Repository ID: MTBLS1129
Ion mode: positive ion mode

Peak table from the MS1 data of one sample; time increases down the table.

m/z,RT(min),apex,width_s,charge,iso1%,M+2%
428.330,10.36,2.1e3,3,-,-,-
245.102,10.38,4.0e3,3,-,-,-
218.148,10.38,3.4e3,4,-,-,-
155.153,10.38,2.2e3,11,-,-,-
230.141,10.39,3.2e3,3,-,-,-
220.023,10.39,5.1e3,4,-,-,-
235.043,10.40,2.2e3,3,-,-,-
98.071,10.40,2.1e3,14,-,-,-
248.059,10.40,3.5e3,3,-,-,-
153.111,10.41,2.1e3,7,-,-,-
620.441,10.42,3.7e3,2,-,-,-
218.151,10.42,3.6e3,2,-,-,-
349.183,10.43,4.3e3,5,-,-,-
582.365,10.44,2.1e3,8,1,24,-
248.055,10.44,3.9e3,3,-,-,-
247.167,10.45,4.2e3,5,-,-,-
220.023,10.47,6.2e3,4,-,-,-
235.043,10.47,2.2e3,3,-,-,-
199.187,10.48,4.5e3,13,-,-,-
188.117,10.48,2.1e3,14,-,-,-
282.195,10.48,2.0e3,3,-,-,-
218.148,10.48,3.4e3,3,-,-,-
152.117,10.49,5.2e3,11,-,-,-
333.153,10.49,2.1e3,2,-,-,-
137.106,10.49,6.0e3,146,-,-,-
147.090,10.49,2.8e3,167,-,-,-
132.101,10.49,2.4e3,4,-,-,-
164.117,10.50,5.5e3,15,-,-,-
176.116,10.50,4.2e3,16,-,-,-
153.113,10.50,2.4e3,4,-,-,-
310.310,10.50,1.1e4,2,-,-,-
167.993,10.50,6.5e3,1,-,-,-
316.926,10.50,4.9e3,2,-,-,-
318.926,10.50,4.4e3,1,-,-,-
382.320,10.50,3.1e3,2,-,-,-
302.082,10.50,2.7e3,2,-,-,-
174.101,10.51,3.6e3,16,-,-,-
180.113,10.51,2.6e3,4,-,-,-
109.075,10.51,1.0e4,147,-,-,-
190.107,10.51,5.4e3,19,-,-,-
151.095,10.51,3.7e3,5,-,-,-
133.074,10.51,3.4e3,13,-,-,-
139.096,10.52,4.0e3,54,-,-,-
167.092,10.52,3.3e3,6,-,-,-
192.121,10.52,2.6e3,4,-,-,-
201.112,10.52,2.2e3,13,-,-,-
193.107,10.52,2.6e3,7,-,-,-
127.086,10.52,2.1e3,7,-,-,-
232.154,10.52,2.0e3,3,-,-,-
175.096,10.53,4.2e3,10,-,-,-
192.116,10.53,2.2e3,8,-,-,-
133.073,10.55,2.8e3,3,-,-,-
444.330,10.56,3.9e3,15,1,28,-
220.026,10.56,2.9e3,3,-,-,-
171.185,10.56,2.3e3,5,-,-,-
354.282,10.56,2.3e3,21,-,-,-
234.040,10.56,7.0e3,3,-,-,-
190.955,10.57,2.2e3,3,-,-,-
455.314,10.57,2.1e3,3,1,38,-
301.073,10.57,7.8e3,3,1,17,-
425.213,10.57,5.2e3,3,-,-,-
337.103,10.57,4.4e3,3,-,-,-
318.925,10.57,3.6e3,3,-,-,-
428.333,10.57,2.8e3,4,-,-,-
175.952,10.57,2.1e3,4,-,-,-
447.902,10.58,1.1e4,3,-,-,-
326.875,10.58,9.7e3,3,-,-,-
123.964,10.58,6.7e3,2,-,-,-
243.941,10.58,6.0e3,3,-,-,-
254.138,10.58,5.7e3,3,-,-,-
316.928,10.58,5.4e3,3,-,-,-
245.099,10.58,5.3e3,3,-,-,-
62.931,10.58,4.5e3,2,-,-,-
188.957,10.58,2.5e3,2,-,-,-
429.371,10.58,2.3e3,2,-,-,-
227.124,10.58,2.0e3,2,-,-,-
929.221,10.58,8.4e3,3,1,79,81
488.355,10.58,6.6e3,15,1,28,-
177.113,10.58,6.4e3,8,-,-,-
204.122,10.58,6.2e3,7,-,-,-
191.127,10.58,6.2e3,7,-,-,-
515.890,10.58,4.4e3,2,-,-,-
441.294,10.58,4.3e3,3,-,-,-
333.152,10.58,4.2e3,4,-,-,-
651.866,10.58,4.0e3,2,-,-,-
605.438,10.58,3.8e3,2,-,-,-
517.387,10.58,3.3e3,2,-,-,-
530.837,10.58,3.2e3,2,-,-,-
465.230,10.58,2.7e3,2,-,-,-
189.112,10.59,1.1e4,7,-,-,-
664.460,10.59,9.0e3,2,-,-,-
162.102,10.59,7.2e3,16,-,-,-
330.202,10.59,6.5e3,1,-,-,-
207.124,10.59,6.3e3,3,-,-,-
708.488,10.59,5.7e3,2,-,-,-
719.854,10.59,4.0e3,2,-,-,-
355.068,10.59,3.4e3,6,-,-,-
639.214,10.59,3.1e3,2,-,-,-
312.191,10.59,9.5e3,2,-,-,-
353.215,10.59,8.0e3,2,-,-,-
213.113,10.59,6.3e3,3,-,-,-
388.256,10.59,4.4e3,4,-,-,-
828.539,10.60,8.8e3,2,-,-,-
327.202,10.60,7.9e3,5,-,-,-
820.527,10.60,7.6e3,2,-,-,-
743.588,10.60,6.4e3,2,-,-,-
862.619,10.60,6.2e3,2,-,-,-
432.279,10.60,5.9e3,3,-,-,-
856.567,10.60,5.3e3,2,-,-,-
771.613,10.60,1.1e4,1,-,-,-
720.583,10.60,1.1e4,1,-,-,-
797.629,10.60,9.8e3,2,-,-,-
751.538,10.60,8.9e3,2,-,-,-
250.896,10.60,8.8e3,1,-,-,-
690.550,10.60,7.5e3,2,-,-,-
293.895,10.60,7.0e3,2,-,-,-
822.640,10.60,6.9e3,1,-,-,-
346.256,10.60,6.5e3,2,-,-,-
839.633,10.61,1.1e4,1,-,-,-
411.263,10.61,1.0e4,2,-,-,-
456.758,10.61,1.0e4,1,-,-,-
423.769,10.61,1.0e4,2,-,-,-
724.508,10.61,9.9e3,3,-,-,-
408.777,10.61,9.3e3,2,-,-,-
173.928,10.61,9.1e3,7,-,-,-
599.499,10.61,8.3e3,2,-,-,-
360.846,10.61,8.0e3,2,-,-,-
361.271,10.61,7.5e3,2,-,-,-
717.587,10.61,7.4e3,1,-,-,-
316.912,10.61,6.9e3,2,-,-,-
493.234,10.61,5.6e3,2,-,-,-
462.825,10.61,5.4e3,2,-,-,-
415.777,10.61,5.0e3,2,-,-,-
295.166,10.61,4.9e3,3,-,-,-
102.954,10.61,4.5e3,3,-,-,-
611.540,10.61,4.2e3,2,-,-,-
265.900,10.61,1.0e4,2,-,-,-
575.500,10.61,8.5e3,3,-,-,-
606.557,10.61,7.8e3,2,-,-,-
601.517,10.61,6.7e3,2,-,-,-
494.241,10.61,6.3e3,2,-,-,-
132.901,10.61,5.8e3,2,-,-,-
312.918,10.61,5.8e3,2,-,-,-
177.956,10.61,5.2e3,6,-,-,-
449.239,10.61,3.7e3,2,-,-,-
925.513,10.62,9.1e3,3,1,64,-
625.515,10.62,6.1e3,3,-,-,-
464.273,10.62,5.5e3,2,-,-,-
451.258,10.62,5.5e3,2,-,-,-
135.990,10.62,5.0e3,5,-,-,-
108.960,10.62,8.0e3,6,-,-,-
369.349,10.62,6.0e3,4,-,-,-
69.993,10.62,5.9e3,4,-,-,-
100.510,10.62,5.3e3,5,-,-,-
94.965,10.62,3.7e3,7,-,-,-
195.991,10.62,3.4e3,7,-,-,-
206.138,10.62,2.6e3,4,-,-,-
261.888,10.63,7.9e3,4,-,-,-
127.968,10.63,7.4e3,5,-,-,-
204.888,10.63,4.6e3,4,-,-,-
227.942,10.63,4.1e3,5,-,-,-
177.111,10.63,2.8e3,4,-,-,-
192.939,10.63,2.6e3,10,-,-,-
149.082,10.63,7.8e3,8,-,-,-
266.935,10.63,7.5e3,3,-,-,-
129.952,10.63,7.4e3,41,-,-,-
254.912,10.63,7.1e3,3,-,-,-
154.004,10.63,5.1e3,13,-,-,-
213.889,10.63,5.0e3,1,-,-,-
293.856,10.63,4.8e3,4,-,-,-
342.837,10.63,3.5e3,3,-,-,-
343.845,10.63,3.5e3,3,-,-,-
134.068,10.63,3.2e3,3,-,-,-
175.953,10.63,2.4e3,3,-,-,-
98.512,10.64,8.8e3,21,-,-,-
156.984,10.64,8.5e3,5,-,-,-
127.966,10.64,7.8e3,3,-,-,-
117.958,10.64,6.5e3,6,-,-,-
209.937,10.64,5.8e3,2,-,-,-
296.861,10.64,4.8e3,3,-,-,-
294.862,10.64,4.1e3,3,-,-,-
91.007,10.64,3.5e3,5,-,-,-
277.860,10.64,3.3e3,4,-,-,-
382.785,10.64,3.2e3,2,-,-,-
305.904,10.64,3.2e3,4,-,-,-
133.062,10.64,3.1e3,3,-,-,-
191.095,10.64,2.1e3,4,-,-,-
238.943,10.64,1.0e4,3,-,-,-
243.919,10.64,6.9e3,6,-,-,-
101.950,10.64,6.7e3,7,-,-,-
201.975,10.64,6.6e3,3,-,-,-
280.887,10.64,5.3e3,2,-,-,-
306.886,10.64,3.3e3,3,-,-,-
356.865,10.64,2.1e3,3,-,-,-
136.462,10.65,5.3e3,10,-,-,-
262.915,10.65,4.7e3,6,-,-,-
229.139,10.65,3.3e3,14,-,-,-
279.862,10.65,2.8e3,4,-,-,-
378.814,10.65,2.7e3,6,-,-,-
295.864,10.65,2.1e3,3,-,-,-
99.986,10.66,3.4e3,5,-,-,-
203.919,10.66,2.7e3,2,-,-,-
152.081,10.66,2.1e3,2,-,-,-
188.918,10.66,2.6e3,8,-,-,-
88.509,10.66,2.5e3,19,-,-,-
149.956,10.67,9.6e3,8,-,-,-
73.531,10.67,5.8e3,10,-,-,-
282.903,10.67,4.5e3,9,-,-,-
127.456,10.67,3.2e3,7,-,-,-
170.929,10.67,2.8e3,5,-,-,-
82.014,10.67,8.7e3,14,-,-,-
203.917,10.67,2.9e3,13,-,-,-
388.836,10.67,2.4e3,3,-,-,-
298.870,10.67,2.2e3,32,-,-,-
221.894,10.67,2.1e3,3,-,-,-
176.970,10.68,8.9e3,16,-,-,-
126.101,10.68,7.0e3,8,-,-,-
325.868,10.68,4.9e3,10,1,22,-
167.548,10.68,4.5e3,20,-,-,-
347.817,10.68,1.0e4,14,-,-,-
276.895,10.68,1.0e4,11,-,-,-
265.903,10.68,5.2e3,3,-,-,-
128.476,10.68,3.0e3,9,-,-,-
494.794,10.68,2.4e3,3,-,-,-
385.900,10.68,2.1e3,5,-,-,-
318.879,10.68,2.0e3,4,-,-,-
126.958,10.69,1.0e4,6,-,-,-
156.040,10.69,8.0e3,10,-,-,-
244.946,10.69,6.7e3,7,-,-,-
89.940,10.69,5.5e3,14,-,-,-
227.945,10.69,3.1e3,3,-,-,-
449.785,10.69,2.1e3,4,-,-,-
189.961,10.69,5.3e3,5,-,-,-
272.936,10.70,8.5e3,5,-,-,-
237.907,10.70,6.9e3,3,-,-,-
56.966,10.70,5.4e3,13,-,-,-
211.954,10.70,3.5e3,13,-,-,-
348.884,10.70,3.0e3,7,-,-,-
461.803,10.70,2.4e3,3,-,-,-
297.871,10.70,9.6e3,6,-,-,-
191.940,10.70,6.8e3,60,-,-,-
410.822,10.70,2.2e3,6,-,-,-
297.875,10.71,1.0e4,3,-,-,-
148.976,10.71,7.4e3,14,-,-,-
290.945,10.71,3.2e3,6,-,-,-
349.849,10.71,2.7e3,6,-,-,-
168.024,10.72,4.4e3,15,-,-,-
338.900,10.72,3.4e3,21,-,-,-
115.965,10.72,8.7e3,3,-,-,-
315.879,10.72,3.6e3,10,-,-,-
255.010,10.72,2.8e3,7,-,-,-
461.798,10.72,2.1e3,2,-,-,-
226.952,10.73,4.1e3,3,-,-,-
210.942,10.73,2.9e3,6,-,-,-
433.799,10.73,2.2e3,7,-,-,-
199.974,10.73,3.8e3,6,-,-,-
176.553,10.74,4.0e3,7,-,-,-
190.932,10.74,2.1e3,3,-,-,-
248.900,10.75,6.6e3,2,-,-,-
282.907,10.75,3.2e3,3,-,-,-
252.968,10.75,2.5e3,2,-,-,-
127.460,10.75,2.0e3,3,-,-,-
226.955,10.77,4.3e3,4,-,-,-
243.919,10.77,2.8e3,5,-,-,-
169.045,10.77,2.8e3,43,-,-,-
244.946,10.77,3.7e3,8,-,-,-
278.894,10.78,3.3e3,5,-,-,-
336.905,10.78,2.2e3,3,-,-,-
218.151,10.79,5.3e3,3,1,14,-
210.936,10.79,3.8e3,24,-,-,-
278.024,10.79,2.5e3,5,-,-,-
391.853,10.79,2.4e3,6,-,-,-
279.913,10.79,3.3e3,7,-,-,-
439.797,10.79,2.1e3,12,-,-,-
302.928,10.80,7.5e3,18,-,-,-
156.965,10.80,3.0e3,20,-,-,-
199.974,10.80,4.8e3,21,-,-,-
307.902,10.81,5.5e3,3,-,-,-
272.929,10.81,4.0e3,3,-,-,-
202.995,10.81,3.8e3,10,-,-,-
190.002,10.81,2.3e3,52,-,-,-
363.896,10.82,3.6e3,15,-,-,-
158.483,10.82,3.2e3,24,-,-,-
274.934,10.82,2.0e3,3,-,-,-
218.148,10.83,5.2e3,3,-,-,-
215.927,10.83,2.7e3,3,-,-,-
149.477,10.83,2.6e3,15,-,-,-
407.832,10.83,2.3e3,6,-,-,-
216.083,10.83,2.1e3,2,-,-,-
288.913,10.83,3.8e3,4,-,-,-
215.924,10.83,3.0e3,9,-,-,-
320.939,10.83,2.2e3,15,-,-,-
423.795,10.83,2.2e3,8,-,-,-
340.884,10.84,2.9e3,4,-,-,-
305.901,10.84,2.3e3,3,-,-,-
231.904,10.84,3.2e3,3,-,-,-
202.999,10.85,3.6e3,8,-,-,-
184.540,10.85,2.5e3,30,-,-,-
351.871,10.85,2.1e3,5,-,-,-
294.866,10.86,2.9e3,32,-,-,-
257.975,10.86,2.2e3,5,-,-,-
370.870,10.86,2.1e3,18,-,-,-
255.010,10.86,2.1e3,3,-,-,-
115.977,10.86,6.3e3,10,-,-,-
227.942,10.86,2.0e3,6,-,-,-
290.945,10.88,2.1e3,7,-,-,-
72.937,10.88,4.2e3,48,-,-,-
279.910,10.88,3.2e3,3,-,-,-
278.891,10.88,2.3e3,2,-,-,-
384.820,10.88,2.1e3,30,-,-,-
145.955,10.89,5.6e3,34,-,-,-
195.959,10.89,5.5e3,13,-,-,-
175.535,10.89,4.2e3,13,-,-,-
90.007,10.89,3.2e3,3,-,-,-
318.898,10.90,9.5e3,23,-,-,-
248.900,10.90,6.1e3,3,-,-,-
247.891,10.90,5.2e3,10,-,-,-
166.469,10.90,4.6e3,24,-,-,-
202.995,10.90,3.8e3,10,-,-,-
157.464,10.90,3.7e3,20,-,-,-
304.889,10.90,2.7e3,8,-,-,-
226.955,10.90,2.2e3,2,-,-,-
203.911,10.90,2.1e3,6,-,-,-
261.898,10.90,5.3e3,11,-,-,-
152.996,10.91,4.2e3,27,-,-,-
174.457,10.91,2.7e3,8,-,-,-
126.955,10.91,8.3e3,34,-,-,-
246.861,10.91,4.3e3,8,-,-,-
252.968,10.91,3.6e3,7,-,-,-
259.892,10.92,9.2e3,18,-,-,-
285.895,10.92,2.4e3,4,-,-,-
209.915,10.92,2.0e3,2,-,-,-
155.989,10.92,5.7e3,13,-,-,-
136.950,10.92,2.6e3,15,-,-,-
320.830,10.92,2.1e3,23,-,-,-
234.946,10.93,7.6e3,27,-,-,-
366.804,10.93,2.5e3,31,-,-,-
285.892,10.93,2.3e3,3,-,-,-
323.878,10.93,5.4e3,33,-,-,-
339.066,10.93,2.3e3,34,-,-,-
278.894,10.94,2.8e3,5,-,-,-
334.871,10.95,6.5e3,19,-,-,-
321.895,10.95,2.4e3,20,-,-,-
180.988,10.96,2.6e3,23,-,-,-
236.942,10.96,8.2e3,3,-,-,-
266.878,10.96,3.3e3,14,-,-,-
239.966,10.96,2.6e3,12,-,-,-
423.795,10.96,2.2e3,7,-,-,-
209.919,10.96,2.2e3,3,-,-,-
252.968,10.97,3.6e3,3,-,-,-
174.454,10.97,2.5e3,13,-,-,-
336.908,10.97,4.5e3,23,-,-,-
175.534,10.97,3.2e3,13,2,23,-
407.829,10.97,2.6e3,9,-,-,-
341.887,10.97,2.1e3,3,-,-,-
229.139,10.97,2.0e3,2,-,-,-
184.984,10.98,3.6e3,3,-,-,-
304.892,10.98,2.7e3,15,-,-,-
218.151,10.99,6.9e3,6,-,-,-
248.900,10.99,6.6e3,7,-,-,-
275.892,10.99,3.2e3,2,-,-,-
325.915,11.00,3.6e3,53,-,-,-
350.835,11.00,1.0e4,3,-,-,-
187.059,11.00,2.7e3,3,-,-,-
142.081,11.01,1.0e4,26,-,-,-
202.011,11.01,2.7e3,31,-,-,-
322.868,11.01,2.1e3,12,-,-,-
285.892,11.01,2.1e3,12,-,-,-
193.927,11.01,3.8e3,24,-,-,-
219.899,11.02,6.1e3,7,-,-,-
277.860,11.02,4.7e3,4,-,-,-
247.894,11.02,4.8e3,3,-,-,-
255.006,11.02,2.0e3,3,-,-,-
272.929,11.03,3.5e3,6,-,-,-
295.881,11.03,4.2e3,34,-,-,-
148.976,11.03,2.8e3,30,-,-,-
190.966,11.04,2.7e3,25,-,-,-
246.861,11.05,3.9e3,4,-,-,-
276.895,11.05,9.2e3,11,-,-,-
321.894,11.05,2.4e3,5,-,-,-
260.925,11.08,5.0e3,4,-,-,-
243.919,11.08,2.5e3,9,-,-,-
341.890,11.09,2.2e3,10,-,-,-
274.961,11.09,2.2e3,5,-,-,-
241.979,11.09,2.4e3,5,-,-,-
241.976,11.10,2.1e3,2,-,-,-
155.975,11.10,5.0e3,4,-,-,-
215.924,11.10,2.4e3,5,-,-,-
259.892,11.11,7.9e3,8,-,-,-
305.899,11.11,5.7e3,28,-,-,-
261.898,11.11,4.2e3,3,-,-,-
229.139,11.11,2.4e3,5,-,-,-
355.036,11.11,4.4e3,3,-,-,-
246.861,11.12,3.0e3,10,-,-,-
306.931,11.12,2.4e3,20,-,-,-
255.938,11.13,9.6e3,3,-,-,-
155.978,11.13,5.0e3,12,-,-,-
355.040,11.13,4.7e3,49,-,-,-
279.910,11.13,3.7e3,3,-,-,-
314.013,11.13,2.1e3,32,-,-,-
